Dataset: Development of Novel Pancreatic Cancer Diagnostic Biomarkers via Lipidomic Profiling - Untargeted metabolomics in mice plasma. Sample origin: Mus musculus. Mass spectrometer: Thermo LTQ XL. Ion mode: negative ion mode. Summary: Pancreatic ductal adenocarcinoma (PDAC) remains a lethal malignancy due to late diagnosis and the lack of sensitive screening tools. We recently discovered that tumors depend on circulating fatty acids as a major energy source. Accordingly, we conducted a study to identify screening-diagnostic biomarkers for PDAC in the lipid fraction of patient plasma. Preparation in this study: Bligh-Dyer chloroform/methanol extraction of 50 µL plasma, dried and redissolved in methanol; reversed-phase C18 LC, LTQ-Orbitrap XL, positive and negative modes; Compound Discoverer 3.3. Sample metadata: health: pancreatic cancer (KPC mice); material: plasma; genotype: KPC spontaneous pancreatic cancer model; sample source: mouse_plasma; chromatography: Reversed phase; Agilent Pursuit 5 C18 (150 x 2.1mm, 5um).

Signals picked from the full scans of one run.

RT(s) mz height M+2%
744 859.685 3.2e4 -
744 313.272 2.6e4 -
745 201.148 2.5e4 -
765 115.312 3.1e4 -
765 174.955 2.8e4 -
765 694.630 2.2e5 -
765 684.602 5.8e4 -
767 696.636 2.7e4 -
767 685.605 2.5e4 -
776 271.226 2.3e4 -
782 115.307 3.1e4 -
782 243.195 2.8e4 -
806 229.179 2.3e4 -
815 186.982 1.9e4 -
845 229.179 2.5e4 -
846 172.982 6.2e4 -
846 257.210 3.2e4 -
851 627.561 1.3e5 -
851 172.966 5.8e4 -
851 115.307 3.1e4 -
851 285.241 3.0e4 -
851 271.226 2.7e4 -
852 313.273 2.6e4 -
864 229.179 2.1e4 -
869 299.257 3.2e4 -
869 243.195 2.7e4 -
869 452.920 2.4e4 -
870 115.313 2.5e4 -
879 173.117 3.3e4 -
882 229.179 2.4e4 -
884 313.273 2.1e4 -
892 172.966 7.0e4 -
892 452.919 2.9e4 -
892 115.303 2.6e4 -
900 229.129 2.4e4 -
904 186.981 2.0e4 -
913 299.257 2.5e4 -
913 313.273 2.2e4 -
919 243.195 2.4e4 -
922 452.920 2.8e4 -
932 229.179 2.2e4 -
941 172.966 5.9e4 -
941 243.195 2.2e4 -
942 299.257 2.3e4 -
948 173.117 3.3e4 -
948 243.195 2.6e4 -
953 115.297 2.4e4 -
953 452.920 2.4e4 -
971 243.195 2.0e4 -
986 186.981 2.4e4 -
986 157.011 5.5e4 -
995 115.290 2.8e4 -
999 173.117 3.4e4 -
1026 139.006 1.3e5 -
1026 172.966 8.4e4 -
1027 96.960 4.0e4 -
1036 218.971 2.9e4 -
1038 229.024 2.6e4 -
1042 158.978 3.2e4 -
1047 238.930 8.4e4 -
1047 306.917 6.8e4 -
1047 129.975 5.3e4 -
1049 249.962 4.2e4 -
1052 316.946 6.8e5 -
1052 384.932 2.7e5 -
1052 452.920 1.0e5 -
1053 112.985 1.8e6 -
1053 248.959 1.1e6 -
1053 180.972 5.8e5 -
1053 154.973 3.4e5 -
1053 128.974 1.1e5 -
1056 378.916 1.3e5 -
1056 294.951 9.8e4 -
1059 242.942 4.2e5 -
1059 226.965 2.2e5 -
1059 310.929 1.9e5 -
1059 102.956 7.0e4 -
1059 268.952 6.8e4 -
1059 129.975 6.2e4 -
1061 159.979 5.1e4 -
1064 146.960 6.2e4 -
1064 130.983 5.5e4 -
1065 174.955 1.4e6 -
1065 158.978 4.1e5 -
1065 304.912 3.4e5 -
1065 189.007 2.5e5 -
1065 288.934 2.2e5 -
1065 173.030 7.3e4 -
1065 144.999 6.8e4 -
1065 139.006 6.3e4 -
1066 160.976 2.6e5 -
1066 262.935 1.1e5 -
1066 164.926 1.0e5 -
1067 158.950 6.4e4 -
1088 254.937 3.1e4 -
1132 254.937 3.0e4 -
1145 218.981 2.7e4 -
1152 378.916 3.7e4 -
1153 254.937 2.9e4 -
1166 218.981 2.9e4 -
1175 129.975 2.9e4 -
1187 238.930 3.1e4 -
